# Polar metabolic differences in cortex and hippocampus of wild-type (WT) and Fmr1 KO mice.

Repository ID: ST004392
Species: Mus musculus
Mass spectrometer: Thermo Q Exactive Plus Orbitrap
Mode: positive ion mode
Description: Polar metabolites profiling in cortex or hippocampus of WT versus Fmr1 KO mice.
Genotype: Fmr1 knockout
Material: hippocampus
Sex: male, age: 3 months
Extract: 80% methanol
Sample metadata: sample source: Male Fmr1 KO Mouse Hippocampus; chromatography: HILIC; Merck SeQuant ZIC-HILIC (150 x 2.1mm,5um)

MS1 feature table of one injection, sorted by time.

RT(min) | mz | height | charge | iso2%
11.09 | 840.349 | 3.3e5 | - | -
11.09 | 987.819 | 2.2e5 | - | -
11.09 | 934.885 | 1.9e5 | - | -
11.09 | 990.112 | 1.9e5 | - | -
11.09 | 932.106 | 1.6e5 | - | -
11.09 | 930.497 | 1.3e5 | - | -
11.09 | 735.945 | 8.9e4 | - | -
11.09 | 95.086 | 6.2e4 | - | -
11.11 | 933.386 | 2.2e5 | 1 | -
11.11 | 987.408 | 2.0e5 | - | -
11.11 | 800.429 | 2.0e5 | - | -
11.11 | 990.173 | 1.9e5 | 1 | -
11.11 | 884.315 | 1.6e5 | - | -
11.11 | 986.233 | 1.4e5 | - | -
11.11 | 931.495 | 1.2e5 | - | -
11.11 | 990.288 | 1.1e5 | - | -
11.11 | 886.679 | 1.1e5 | - | -
11.11 | 930.885 | 8.2e4 | 3 | -
11.14 | 934.109 | 5.6e5 | - | -
11.14 | 932.831 | 3.3e5 | - | -
11.14 | 338.030 | 1.3e5 | - | -
11.14 | 885.733 | 1.2e5 | - | -
11.14 | 985.523 | 1.0e5 | - | -
11.16 | 884.472 | 4.6e5 | - | -
11.16 | 884.946 | 4.0e5 | 1 | -
11.16 | 935.053 | 2.9e5 | 1 | -
11.16 | 322.993 | 2.7e5 | - | -
11.16 | 989.997 | 2.2e5 | - | -
11.16 | 936.277 | 1.6e5 | - | -
11.16 | 985.113 | 1.4e5 | - | -
11.16 | 839.699 | 1.3e5 | - | -
11.16 | 883.999 | 1.3e5 | - | -
11.16 | 935.330 | 1.2e5 | - | -
11.18 | 988.290 | 4.9e5 | - | -
11.18 | 884.420 | 3.6e5 | - | -
11.18 | 987.583 | 3.1e5 | - | -
11.18 | 987.760 | 2.8e5 | - | -
11.18 | 883.841 | 2.6e5 | - | -
11.18 | 932.997 | 2.5e5 | - | -
11.18 | 987.466 | 2.4e5 | - | -
